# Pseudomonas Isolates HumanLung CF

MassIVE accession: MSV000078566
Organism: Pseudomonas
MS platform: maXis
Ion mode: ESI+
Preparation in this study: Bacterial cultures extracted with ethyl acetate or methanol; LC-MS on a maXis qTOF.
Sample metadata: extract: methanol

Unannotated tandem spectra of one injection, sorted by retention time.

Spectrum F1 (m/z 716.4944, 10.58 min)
121.1019 = 5
135.1154 = 9
165.1628 = 4
247.2396 = 7
265.2494 = 5
339.2924 = 6
430.9172 = 4
480.3081 = 8
514.8997 = 6
551.5050 = 4
575.5024 = 100
576.5045 = 41
577.5197 = 91
578.5207 = 42
579.5192 = 6
647.5460 = 4
712.4833 = 4
714.4955 = 5

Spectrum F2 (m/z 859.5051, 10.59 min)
167.9785 = 9
226.9492 = 11
270.0116 = 13
305.8673 = 10
315.8972 = 10
339.2991 = 10
354.9198 = 9
414.7522 = 9
441.2970 = 100
442.3006 = 51
443.3074 = 20
756.9651 = 11
788.5133 = 12
833.8342 = 10
840.8759 = 11
856.5025 = 11
856.6066 = 17
857.5579 = 20

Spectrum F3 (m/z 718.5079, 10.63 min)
95.0898 = 7
109.1024 = 6
149.1337 = 7
179.1778 = 6
239.2408 = 5
265.2529 = 5
265.9616 = 5
339.2905 = 6
446.8829 = 6
480.3106 = 6
575.5032 = 64
576.2847 = 5
576.5031 = 34
577.5182 = 100
578.5197 = 45
579.5289 = 9
716.5203 = 23
716.6015 = 6

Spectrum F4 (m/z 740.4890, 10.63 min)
120.9671 = 26
145.9932 = 12
149.1329 = 14
164.0089 = 45
441.2279 = 13
575.5103 = 19
576.5057 = 27
577.5127 = 43
597.4750 = 13
599.4988 = 14
603.5341 = 48
604.5328 = 22
605.5552 = 14
736.5240 = 14
737.4957 = 20
737.6395 = 26
738.4980 = 100
738.6222 = 16

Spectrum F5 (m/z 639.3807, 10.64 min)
95.0830 = 19
137.0794 = 17
199.0988 = 19
231.0954 = 17
286.2488 = 16
310.3376 = 17
311.9345 = 19
312.2825 = 17
321.8663 = 17
336.2599 = 19
495.4403 = 100
495.5003 = 17
496.4483 = 52
553.3181 = 17
554.9669 = 19
569.3052 = 39
637.4544 = 26
637.5091 = 23

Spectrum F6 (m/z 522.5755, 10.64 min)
109.1060 = 69
127.0408 = 62
133.0902 = 66
226.9507 = 66
239.1098 = 63
241.9210 = 66
270.3134 = 75
298.3524 = 66
324.9436 = 68
341.2331 = 100
342.2447 = 72
384.3354 = 63
457.2825 = 63
457.8210 = 65
461.6949 = 60
503.3007 = 90
513.7080 = 68
520.4290 = 63

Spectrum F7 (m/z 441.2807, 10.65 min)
171.0015 = 64
181.0640 = 44
226.9521 = 46
307.2624 = 100
315.1125 = 45
315.1575 = 57
317.2956 = 44
328.2480 = 48
351.2108 = 48
360.2173 = 49
366.6544 = 49
386.3666 = 49
395.1851 = 44
435.0407 = 54
438.2401 = 90
439.2381 = 79
439.2835 = 45
439.4418 = 44

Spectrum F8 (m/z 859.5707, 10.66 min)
228.9980 = 2
245.0227 = 3
270.0334 = 2
286.7743 = 2
313.8986 = 2
316.1589 = 3
441.2988 = 100
442.3001 = 30
443.3057 = 8
770.4918 = 3
788.5186 = 2
855.5935 = 2
857.5016 = 2

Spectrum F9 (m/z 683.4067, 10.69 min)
147.0675 = 41
147.1133 = 39
208.0295 = 37
276.9236 = 44
359.1343 = 47
376.2955 = 37
438.7755 = 37
450.9036 = 42
476.9194 = 41
545.4598 = 37
584.9630 = 38
607.6039 = 46
613.3416 = 49
617.5005 = 46
680.4183 = 43
680.4673 = 50
681.3223 = 37
681.4267 = 100

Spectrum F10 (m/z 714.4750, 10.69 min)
109.1019 = 11
135.1141 = 11
164.0081 = 10
170.1128 = 8
219.2153 = 13
247.2411 = 10
265.2520 = 10
311.2624 = 12
339.2990 = 8
441.3175 = 8
575.5020 = 96
576.5045 = 68
577.5167 = 100
578.5254 = 32
711.4202 = 14
711.6039 = 12
712.4235 = 9
712.4870 = 14

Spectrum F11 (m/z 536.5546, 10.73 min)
122.0951 = 15
149.0237 = 18
155.1804 = 16
170.0557 = 17
206.1226 = 18
284.2931 = 100
285.2903 = 24
297.3185 = 15
297.9913 = 19
336.9244 = 17
340.3577 = 27
413.2581 = 15
455.9413 = 15
467.7905 = 18
494.5232 = 32
533.4540 = 24
534.3362 = 34
534.4660 = 27

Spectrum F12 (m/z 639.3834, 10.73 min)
45.0557 = 26
158.9645 = 28
226.9491 = 38
229.0281 = 27
245.0975 = 24
259.1129 = 24
261.1390 = 27
262.7524 = 25
311.2957 = 39
363.3321 = 26
495.4369 = 100
496.4373 = 26
527.1257 = 24
569.3123 = 34
607.3587 = 29
626.3398 = 28
637.4766 = 29
637.5601 = 25

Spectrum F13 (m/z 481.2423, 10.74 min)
49.9782 = 7
105.0704 = 6
177.1099 = 7
227.9934 = 6
239.1499 = 5
278.8939 = 5
314.1596 = 5
333.1985 = 6
334.1326 = 5
341.2737 = 6
359.2550 = 6
365.1587 = 6
417.6870 = 5
439.2855 = 5
440.4568 = 6
441.2964 = 100
442.3010 = 20
479.2912 = 5

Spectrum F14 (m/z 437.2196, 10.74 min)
161.0624 = 74
179.1681 = 70
182.9996 = 100
186.1163 = 82
198.9557 = 87
237.2215 = 94
267.1962 = 83
288.9146 = 67
295.0823 = 72
304.2408 = 69
321.7843 = 69
351.0244 = 72
352.8909 = 82
385.3465 = 70
391.1568 = 69
427.0595 = 89
435.1210 = 87
435.2026 = 78

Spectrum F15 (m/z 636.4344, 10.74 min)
121.0686 = 29
158.9620 = 43
197.0853 = 32
226.9221 = 27
226.9529 = 61
239.2326 = 28
362.9225 = 55
390.2837 = 28
399.2794 = 35
430.9117 = 40
495.4382 = 95
496.4418 = 37
498.9000 = 34
539.9854 = 27
569.3112 = 33
617.4293 = 32
633.4771 = 100
634.4665 = 78

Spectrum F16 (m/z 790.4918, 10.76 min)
97.1024 = 22
127.1194 = 24
135.1214 = 35
226.9470 = 53
237.2177 = 34
260.1675 = 53
273.1848 = 21
311.2622 = 38
545.7761 = 27
547.4720 = 74
548.4736 = 100
549.4708 = 26
551.5104 = 34
612.4005 = 22
723.4736 = 25
727.4714 = 24
787.5548 = 26
788.5167 = 51

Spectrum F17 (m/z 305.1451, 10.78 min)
111.9194 = 30
125.0615 = 24
129.0560 = 33
162.2109 = 27
208.0008 = 34
231.0803 = 23
269.9843 = 26
274.2513 = 35
278.1202 = 25
303.1051 = 100
303.1417 = 34

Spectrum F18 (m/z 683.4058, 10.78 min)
120.9651 = 100
122.1064 = 51
151.1468 = 52
164.0083 = 77
167.9811 = 50
181.0480 = 53
226.9431 = 62
265.9714 = 71
389.2545 = 52
398.7531 = 54
400.0494 = 54
453.3109 = 54
521.4523 = 74
543.4359 = 77
562.3130 = 62
563.3751 = 56
618.5134 = 57
680.7874 = 65

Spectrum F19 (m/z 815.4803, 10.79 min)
130.9594 = 36
135.0043 = 35
237.2214 = 34
248.0293 = 36
266.0388 = 100
270.9771 = 71
415.1168 = 34
447.3067 = 36
552.4995 = 37
577.5126 = 48
578.5416 = 41
681.7274 = 37
748.4807 = 44
778.5212 = 34
811.5139 = 45
812.5068 = 75
813.5128 = 41
813.5731 = 51

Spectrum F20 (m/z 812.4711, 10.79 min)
149.1330 = 14
234.2276 = 13
238.8147 = 14
248.0357 = 12
266.0393 = 100
327.2217 = 13
336.9267 = 15
472.9127 = 15
514.8994 = 18
542.9227 = 17
544.9442 = 15
593.9241 = 13
617.4182 = 13
748.4705 = 14
809.5728 = 41
810.4713 = 13
810.5743 = 20
810.9415 = 14

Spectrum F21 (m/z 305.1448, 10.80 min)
119.8413 = 42
133.8719 = 31
168.8746 = 31
173.0999 = 32
193.9470 = 34
208.1874 = 51
210.9440 = 34
220.9374 = 33
229.1551 = 37
230.2131 = 40
256.1089 = 46
263.1138 = 36
271.1135 = 36
300.9354 = 34
301.1598 = 41
303.1008 = 28
303.1366 = 100
303.1738 = 43

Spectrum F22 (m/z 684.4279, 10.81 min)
98.0354 = 48
120.9653 = 100
137.1354 = 49
158.9608 = 45
211.2023 = 62
237.2238 = 54
263.1235 = 53
264.9535 = 49
295.1951 = 55
329.2586 = 48
430.9129 = 70
439.2926 = 49
495.2559 = 55
521.4553 = 97
522.4648 = 58
543.4290 = 51
545.4525 = 53
566.9039 = 56

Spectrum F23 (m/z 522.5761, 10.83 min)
104.9910 = 77
141.0945 = 81
178.1124 = 69
213.1085 = 95
261.1163 = 77
270.3138 = 72
337.1256 = 70
365.7371 = 67
395.1656 = 83
460.7639 = 86
463.2511 = 67
471.2789 = 88
480.4634 = 80
486.2334 = 86
503.3259 = 80
508.9528 = 67
519.3622 = 70
520.3445 = 100

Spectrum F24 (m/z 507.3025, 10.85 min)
147.0796 = 37
151.1518 = 39
171.0614 = 44
186.1978 = 45
256.2578 = 58
256.9726 = 40
262.1369 = 40
270.3148 = 41
369.8812 = 41
381.1825 = 41
394.1733 = 39
437.2318 = 62
441.0962 = 39
441.2917 = 100
444.4205 = 44
464.3327 = 42
505.3312 = 41
505.3857 = 44

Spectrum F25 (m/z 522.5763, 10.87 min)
160.9918 = 61
177.0570 = 55
235.2276 = 58
260.9913 = 84
270.3137 = 96
283.7767 = 62
337.1219 = 59
384.1251 = 56
388.8504 = 60
393.3284 = 58
439.2177 = 58
455.3257 = 94
464.3499 = 58
477.2760 = 56
485.4570 = 65
491.7950 = 55
519.3831 = 56
520.3491 = 100

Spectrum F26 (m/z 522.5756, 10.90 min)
158.9686 = 59
195.0629 = 64
212.1831 = 81
246.0740 = 61
263.0530 = 76
263.1886 = 69
265.9622 = 68
283.1707 = 100
324.2489 = 74
327.9355 = 70
328.0003 = 62
335.8157 = 64
339.2117 = 61
378.3911 = 65
417.0455 = 73
442.7533 = 69
509.4203 = 66
520.4826 = 73

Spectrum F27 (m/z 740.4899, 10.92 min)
120.9666 = 36
164.0105 = 58
430.9196 = 58
469.9286 = 36
575.5006 = 62
576.5144 = 29
577.5137 = 74
578.5309 = 26
597.4833 = 29
599.4962 = 30
603.5341 = 72
666.5715 = 26
697.4673 = 46
698.4854 = 27
737.4997 = 54
737.6362 = 46
738.5061 = 100
738.6300 = 37

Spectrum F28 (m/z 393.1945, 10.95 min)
120.9922 = 56
131.1487 = 94
135.0049 = 62
149.0166 = 54
158.9635 = 62
165.1284 = 51
188.8328 = 57
195.0906 = 56
203.9405 = 68
223.0902 = 89
226.9524 = 83
255.9278 = 54
259.9447 = 50
293.6967 = 50
295.2127 = 51
326.9776 = 57
377.1187 = 71
391.1685 = 100

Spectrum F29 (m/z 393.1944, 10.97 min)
114.0004 = 41
123.9426 = 54
149.0189 = 43
169.9754 = 46
210.9744 = 50
217.9458 = 41
226.9561 = 40
238.8979 = 37
326.0999 = 35
341.1820 = 43
346.1062 = 40
351.1253 = 48
362.1765 = 43
374.1835 = 38
375.3430 = 46
390.2455 = 100
391.2392 = 58
391.3224 = 37

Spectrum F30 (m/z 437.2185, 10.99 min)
149.0241 = 55
150.9757 = 75
164.8267 = 62
175.0900 = 57
223.0216 = 96
231.0835 = 61
247.2080 = 55
252.8745 = 68
265.9619 = 64
301.1219 = 87
318.1364 = 78
332.7340 = 64
395.2328 = 59
411.0286 = 74
434.1948 = 55
435.2020 = 93
435.2984 = 74
435.3422 = 100

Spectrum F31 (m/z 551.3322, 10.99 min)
122.1016 = 92
171.0667 = 97
210.1098 = 68
214.9919 = 69
265.9570 = 63
282.2771 = 68
287.1756 = 63
297.3187 = 68
298.3503 = 77
320.9926 = 72
343.6711 = 83
447.1934 = 69
468.1911 = 72
481.2691 = 100
505.4037 = 68
519.4973 = 89
533.3298 = 85
537.4457 = 69

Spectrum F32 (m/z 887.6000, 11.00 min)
109.1040 = 8
174.7848 = 8
299.9422 = 7
329.1707 = 8
430.9420 = 7
455.3121 = 100
456.3121 = 8
457.2651 = 11
457.3201 = 15
458.3155 = 9
495.3226 = 7
601.3864 = 7
732.4489 = 11
883.5919 = 7
883.6318 = 10
883.7047 = 9
885.3485 = 7
885.7231 = 9

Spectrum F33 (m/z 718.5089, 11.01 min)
89.9959 = 5
164.0125 = 5
226.9527 = 7
282.2824 = 8
308.2957 = 5
430.9090 = 5
447.9059 = 5
575.5032 = 25
576.5073 = 17
577.5221 = 100
578.5195 = 42
579.5258 = 12
580.5346 = 6
686.8969 = 5
714.5106 = 5
715.4210 = 8
715.4987 = 6
716.5223 = 9

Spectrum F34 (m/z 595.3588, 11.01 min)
137.1285 = 83
149.0384 = 88
163.0078 = 74
177.1127 = 81
270.3170 = 83
312.2935 = 78
316.2159 = 97
325.0625 = 74
360.1120 = 78
362.9305 = 81
381.0818 = 76
469.2467 = 76
525.2843 = 84
530.5398 = 86
550.5563 = 84
574.0236 = 100
592.3789 = 95
593.5040 = 79

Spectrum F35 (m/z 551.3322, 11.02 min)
97.0882 = 63
122.0979 = 47
183.1021 = 51
203.9432 = 54
215.0854 = 52
223.0871 = 48
266.2866 = 51
326.3085 = 51
327.9424 = 53
468.1569 = 47
475.2267 = 59
525.3872 = 51
530.7919 = 52
532.5583 = 49
548.8395 = 61
549.3389 = 81
549.4128 = 100
549.6265 = 59

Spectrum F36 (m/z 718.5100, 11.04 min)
135.1273 = 10
237.2166 = 14
265.2493 = 21
285.2368 = 9
321.1639 = 10
362.9230 = 11
418.2855 = 10
575.5007 = 23
576.5034 = 12
577.5210 = 100
578.5222 = 34
579.5352 = 28
583.8885 = 12
670.9443 = 9
699.9592 = 9
714.4891 = 20
715.4268 = 10
715.5023 = 9

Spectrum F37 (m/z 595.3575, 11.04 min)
129.9914 = 47
260.1660 = 50
309.3783 = 49
315.2259 = 50
323.1317 = 44
427.1546 = 45
439.9898 = 54
509.2807 = 59
524.5757 = 57
525.2963 = 100
526.3110 = 55
539.0940 = 45
544.4525 = 50
547.2720 = 49
550.4116 = 49
561.3232 = 47
563.3333 = 44
592.4401 = 65

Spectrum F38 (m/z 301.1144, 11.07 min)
66.0610 = 86
89.8788 = 94
122.0668 = 88
164.9186 = 76
184.8941 = 82
206.9290 = 82
229.0282 = 86
231.0835 = 84
232.9747 = 73
244.1360 = 86
252.8649 = 69
258.9572 = 82
283.1787 = 90
298.3384 = 100
299.2051 = 76

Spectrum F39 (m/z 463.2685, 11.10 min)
121.1058 = 57
127.1499 = 53
170.9391 = 59
206.9776 = 47
227.7652 = 43
239.0084 = 55
275.1554 = 52
298.1665 = 43
325.2954 = 52
390.2169 = 54
393.2125 = 92
393.2769 = 49
419.3300 = 100
447.3994 = 60
453.2856 = 52
460.3108 = 44
461.2747 = 53
461.3273 = 45

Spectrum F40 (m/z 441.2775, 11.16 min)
129.9873 = 56
147.0078 = 68
177.0074 = 73
231.0844 = 53
257.0981 = 57
267.7539 = 53
315.1634 = 68
332.1620 = 53
371.1542 = 63
371.2233 = 52
375.0746 = 53
397.2543 = 60
425.1392 = 57
437.0745 = 53
438.2350 = 100
438.4941 = 60
438.7905 = 60
439.2329 = 96

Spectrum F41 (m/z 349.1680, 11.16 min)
128.1044 = 42
145.9578 = 51
160.1294 = 49
175.0354 = 44
186.0574 = 38
207.0358 = 52
218.1766 = 100
244.0592 = 49
265.9759 = 54
299.2545 = 43
303.1602 = 43
313.7203 = 39
319.2458 = 48
347.1284 = 58
347.1649 = 56
347.2091 = 35

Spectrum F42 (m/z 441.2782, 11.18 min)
171.0073 = 40
231.0828 = 29
232.9846 = 32
244.9395 = 29
266.9631 = 36
272.1508 = 34
275.1099 = 32
315.8275 = 29
319.2420 = 40
341.2308 = 31
390.3559 = 38
399.2314 = 31
401.0663 = 34
438.2366 = 100
438.4312 = 36
439.2434 = 79
439.3042 = 55
439.3567 = 29

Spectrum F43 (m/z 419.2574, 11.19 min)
47.0707 = 29
53.0354 = 41
107.1141 = 31
129.1084 = 34
149.0231 = 65
200.8582 = 32
216.9173 = 62
217.1042 = 37
283.2631 = 100
284.2719 = 37
293.1553 = 30
295.1996 = 42
305.9240 = 36
349.1902 = 32
401.3628 = 52
416.2397 = 32
416.7247 = 35
417.1650 = 49

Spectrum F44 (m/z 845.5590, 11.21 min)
78.8746 = 67
218.2021 = 55
226.9510 = 67
227.2005 = 65
266.0394 = 100
270.9999 = 56
287.0451 = 58
315.0008 = 55
316.2309 = 53
375.1823 = 62
391.1466 = 58
399.2435 = 53
423.3492 = 62
480.8707 = 57
664.8834 = 62
780.4409 = 55
843.4950 = 78
843.5871 = 84

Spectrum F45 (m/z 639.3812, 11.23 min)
126.9963 = 46
152.1494 = 49
173.0795 = 44
197.9699 = 42
199.0882 = 46
242.1238 = 42
261.1220 = 60
283.2659 = 44
295.1686 = 46
460.0945 = 43
471.2497 = 56
536.5662 = 44
554.2928 = 43
569.3098 = 57
603.4829 = 56
635.4665 = 73
637.3728 = 83
637.5327 = 100

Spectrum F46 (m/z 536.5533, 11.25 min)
61.9341 = 43
173.8026 = 40
226.9457 = 35
242.1476 = 38
254.2404 = 58
265.9588 = 60
266.9685 = 34
270.3120 = 34
281.2888 = 41
284.1896 = 36
284.2912 = 100
315.2439 = 42
469.3304 = 68
469.9371 = 45
504.1035 = 39
525.9579 = 37
529.7294 = 40
533.8361 = 34

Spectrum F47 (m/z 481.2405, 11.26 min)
98.9835 = 15
158.9611 = 13
212.9345 = 14
217.1035 = 13
270.9666 = 12
312.3220 = 13
314.0862 = 12
412.0464 = 17
413.2104 = 13
433.3289 = 13
434.7387 = 13
441.2978 = 100
442.3029 = 57
443.2927 = 12
478.2322 = 14
478.4773 = 16
479.2380 = 29
479.3046 = 14

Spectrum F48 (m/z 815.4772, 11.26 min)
226.9465 = 54
313.2897 = 57
336.9288 = 60
339.2960 = 71
401.9389 = 54
408.2223 = 56
457.2135 = 55
496.3290 = 56
523.0142 = 67
577.5220 = 100
651.0557 = 55
686.8193 = 65
746.9052 = 77
748.4721 = 66
757.7330 = 54
795.5200 = 55
812.5789 = 76
813.5255 = 63

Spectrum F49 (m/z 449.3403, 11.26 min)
149.0215 = 100
154.0697 = 61
155.1410 = 58
158.9649 = 62
168.0072 = 56
219.0193 = 57
226.9508 = 95
239.1504 = 60
243.9367 = 77
245.0700 = 57
265.9558 = 54
271.0060 = 60
351.2079 = 58
364.8933 = 58
381.3004 = 71
441.0886 = 75
446.2767 = 55
447.2713 = 80

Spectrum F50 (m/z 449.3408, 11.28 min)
127.1132 = 30
149.0207 = 27
187.2100 = 28
231.0814 = 25
242.9260 = 29
243.0066 = 31
267.3145 = 26
271.1081 = 30
278.9849 = 30
343.9786 = 35
379.0155 = 28
379.9186 = 28
381.2955 = 87
441.4073 = 27
446.2823 = 33
446.7870 = 32
447.2210 = 27
447.2827 = 100

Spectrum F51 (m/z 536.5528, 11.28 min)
102.0941 = 41
123.9941 = 40
171.0595 = 52
184.1111 = 40
226.9533 = 83
243.1245 = 47
253.2046 = 41
265.9709 = 100
267.9656 = 41
276.0679 = 45
284.2974 = 100
287.1430 = 46
427.2136 = 50
429.9240 = 51
474.1792 = 41
522.5742 = 42
533.3984 = 47
534.3335 = 55

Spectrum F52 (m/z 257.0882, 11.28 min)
44.9985 = 35
127.0503 = 35
146.0636 = 29
155.1662 = 39
175.0607 = 88
186.0532 = 47
186.9460 = 34
188.0722 = 42
191.0766 = 42
194.9245 = 48
197.1113 = 39
218.8081 = 33
233.7356 = 38
239.1510 = 100
255.1489 = 69
255.1888 = 58

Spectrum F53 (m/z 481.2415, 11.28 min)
122.0651 = 23
134.9983 = 26
149.0365 = 26
191.1839 = 26
206.0835 = 24
257.7366 = 23
265.9597 = 25
270.9640 = 23
284.2171 = 31
304.9922 = 28
333.2181 = 28
335.1605 = 29
344.3625 = 28
344.9276 = 25
429.3219 = 29
441.2951 = 100
442.2957 = 45
455.2468 = 25

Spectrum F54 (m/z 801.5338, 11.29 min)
135.0006 = 41
136.1149 = 20
176.0398 = 19
224.0041 = 20
226.9485 = 35
242.1265 = 23
254.9808 = 20
265.9661 = 23
269.2635 = 21
285.0059 = 20
293.7043 = 22
319.1676 = 20
544.4590 = 23
561.3628 = 21
703.2867 = 21
732.4547 = 46
797.4832 = 24
799.4786 = 100

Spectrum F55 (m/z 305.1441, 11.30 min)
149.8417 = 24
157.0507 = 23
182.0113 = 25
211.1503 = 23
220.9326 = 25
229.1588 = 25
231.0829 = 27
249.1180 = 30
258.1010 = 32
266.1675 = 30
279.3341 = 26
285.1841 = 27
286.9678 = 42
303.1014 = 54
303.1324 = 100
303.1777 = 30

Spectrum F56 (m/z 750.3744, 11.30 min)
442.2858 = 3
585.7120 = 3
617.5093 = 4
653.3208 = 5
683.4286 = 4
692.3547 = 3
693.3500 = 11
694.3541 = 4
695.3380 = 5
696.3394 = 4
709.3790 = 100
710.3819 = 48
711.3802 = 49
712.3821 = 19
712.4885 = 3
713.3839 = 3
748.4890 = 3
750.3748 = 4

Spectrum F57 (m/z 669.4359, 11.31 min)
282.9138 = 26
283.2631 = 43
305.9766 = 26
369.3549 = 30
385.8563 = 33
401.1745 = 29
489.6638 = 36
501.8692 = 25
575.8340 = 31
600.8865 = 24
605.9012 = 24
665.9465 = 24
666.6228 = 34
666.9687 = 36
667.3995 = 100
667.4821 = 46
667.5273 = 26
667.6450 = 32

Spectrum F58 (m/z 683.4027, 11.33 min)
123.1160 = 42
149.1312 = 39
216.9226 = 36
264.1844 = 46
284.1364 = 63
285.1450 = 46
311.2564 = 36
418.8364 = 35
458.9607 = 35
495.2509 = 42
521.4662 = 46
547.4683 = 100
613.3358 = 41
615.4938 = 44
617.5060 = 76
618.5195 = 45
663.4636 = 45
681.4353 = 55

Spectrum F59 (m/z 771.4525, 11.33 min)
157.0756 = 35
216.8201 = 33
226.9484 = 100
296.1852 = 31
457.9467 = 34
476.7651 = 35
498.8995 = 70
518.9688 = 33
541.8343 = 35
556.7241 = 43
567.0675 = 34
595.2173 = 31
604.7652 = 35
767.5375 = 41
768.5677 = 41
769.4230 = 44
769.5728 = 65
769.7143 = 38

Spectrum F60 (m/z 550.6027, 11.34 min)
144.0769 = 42
213.1063 = 43
214.1591 = 45
298.3444 = 44
311.2968 = 39
375.1979 = 42
433.8731 = 44
449.2467 = 39
453.1562 = 39
465.2525 = 39
465.3470 = 39
479.4016 = 49
481.2606 = 100
538.8372 = 45
540.3301 = 42
547.5416 = 49
548.2961 = 89
548.6290 = 45

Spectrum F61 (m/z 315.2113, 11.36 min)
132.0783 = 15
156.9635 = 21
158.9591 = 17
177.9433 = 20
186.0549 = 15
187.0849 = 22
188.0788 = 18
198.1213 = 21
209.7677 = 18
209.8081 = 21
231.0876 = 22
241.9596 = 18
244.9244 = 19
252.1453 = 16
257.1717 = 20
291.2511 = 18
305.3123 = 17
313.2083 = 100

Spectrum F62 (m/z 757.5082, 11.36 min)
184.0709 = 15
243.2054 = 10
265.9567 = 11
267.1814 = 13
283.0545 = 14
419.9126 = 11
495.3073 = 11
661.4512 = 11
694.9019 = 9
696.4102 = 10
698.3536 = 9
712.3840 = 100
713.3782 = 17
714.3848 = 22
753.5560 = 11
754.5177 = 10
755.4514 = 17
755.5880 = 13

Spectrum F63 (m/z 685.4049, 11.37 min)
169.1212 = 7
215.9451 = 5
220.9534 = 6
237.1093 = 6
280.2672 = 8
284.1326 = 7
285.1421 = 6
286.1483 = 5
362.9169 = 8
547.4695 = 53
548.4689 = 14
554.3000 = 6
617.5211 = 14
618.5108 = 8
619.5098 = 6
682.4153 = 11
682.5668 = 8
683.4315 = 100

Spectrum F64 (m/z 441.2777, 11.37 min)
126.0365 = 98
165.0856 = 89
215.0455 = 70
236.9899 = 72
289.2951 = 84
299.1412 = 75
315.1562 = 91
317.0776 = 81
339.9865 = 77
349.3954 = 70
406.2280 = 73
412.3466 = 73
412.7831 = 77
413.8551 = 78
435.7447 = 73
438.2377 = 100
438.3820 = 81
439.2309 = 73

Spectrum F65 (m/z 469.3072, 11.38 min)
125.1334 = 28
136.9288 = 26
143.0280 = 31
157.0408 = 26
198.9792 = 26
206.0352 = 29
226.9520 = 31
265.9608 = 89
283.1799 = 32
290.0943 = 26
344.1155 = 26
415.2407 = 26
432.3289 = 31
466.4980 = 75
466.8983 = 29
467.0983 = 100
467.3285 = 43
467.4988 = 48

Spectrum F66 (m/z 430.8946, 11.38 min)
126.0544 = 7
129.9874 = 15
149.0220 = 7
158.9638 = 24
177.1075 = 7
183.1675 = 7
185.0466 = 7
225.0419 = 7
226.9516 = 100
303.1051 = 7
311.2927 = 8
387.0691 = 7
400.2267 = 9
416.2564 = 10
428.2180 = 7
428.7123 = 9
429.1715 = 13
429.3196 = 42

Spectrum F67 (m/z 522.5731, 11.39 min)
133.0797 = 52
157.0909 = 42
186.1203 = 43
221.0779 = 40
226.9536 = 43
248.9708 = 43
270.3152 = 95
316.1822 = 52
324.3006 = 43
340.1044 = 43
347.7019 = 51
398.1639 = 43
455.3147 = 100
456.2631 = 50
472.8942 = 41
503.3913 = 43
519.2401 = 49
520.3202 = 60

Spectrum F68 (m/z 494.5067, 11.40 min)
158.9568 = 40
226.9525 = 100
233.1767 = 38
288.9219 = 70
298.2750 = 39
320.8555 = 39
356.9068 = 38
357.1409 = 47
367.1867 = 37
396.1416 = 40
404.9742 = 44
447.3466 = 42
448.0296 = 49
455.3091 = 82
456.3122 = 72
463.7912 = 45
490.5319 = 40
492.7825 = 45

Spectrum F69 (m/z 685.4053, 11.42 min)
135.1152 = 8
288.9204 = 7
309.9940 = 6
311.2534 = 7
314.1235 = 6
339.2835 = 7
445.4860 = 6
495.2626 = 8
496.2741 = 7
547.4742 = 80
548.4756 = 38
617.5151 = 8
618.5294 = 8
644.6887 = 8
664.4612 = 16
681.4259 = 7
681.5070 = 7
683.4363 = 100

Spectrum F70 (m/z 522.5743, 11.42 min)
61.9063 = 62
135.0035 = 43
236.8773 = 40
250.9469 = 46
268.3062 = 42
269.1765 = 44
270.3079 = 100
271.3255 = 40
297.1289 = 42
320.8775 = 40
346.2607 = 42
382.2625 = 44
386.0180 = 47
408.3857 = 42
477.7016 = 46
503.2985 = 41
519.3155 = 48
520.4891 = 58

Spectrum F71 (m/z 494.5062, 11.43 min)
119.0486 = 22
213.0695 = 26
226.2169 = 23
226.9536 = 100
239.2351 = 26
242.2482 = 37
268.1230 = 29
272.2801 = 28
288.9153 = 59
310.3193 = 27
317.0822 = 25
318.7923 = 23
319.2756 = 25
354.3794 = 25
440.5066 = 22
456.3183 = 59
491.3016 = 23
492.3080 = 32

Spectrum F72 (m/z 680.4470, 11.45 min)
135.0010 = 7
383.1490 = 8
439.2033 = 37
440.2036 = 8
495.2642 = 64
496.2687 = 32
498.2644 = 6
537.4730 = 6
551.3294 = 37
552.3378 = 10
607.3919 = 18
608.4019 = 10
614.3472 = 6
663.4546 = 100
664.4552 = 43
665.4587 = 11
666.4628 = 7
678.4727 = 12

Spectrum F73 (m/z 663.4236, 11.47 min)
226.9512 = 13
251.0440 = 13
307.1126 = 12
311.2937 = 11
383.1415 = 22
439.2036 = 63
440.2079 = 23
495.2632 = 100
496.2677 = 31
497.2688 = 9
498.2701 = 10
521.4531 = 12
522.4600 = 12
551.3261 = 21
607.3919 = 49
608.3942 = 20
660.3365 = 10
661.4774 = 9

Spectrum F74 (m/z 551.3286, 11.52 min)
79.9227 = 37
251.0253 = 31
259.1136 = 31
268.3018 = 30
270.3198 = 32
288.9132 = 33
298.3456 = 100
299.2415 = 33
309.3486 = 31
425.2921 = 31
467.1441 = 35
469.0727 = 35
503.2575 = 37
509.2881 = 36
529.9243 = 31
532.8277 = 31
549.3635 = 43
549.7987 = 42
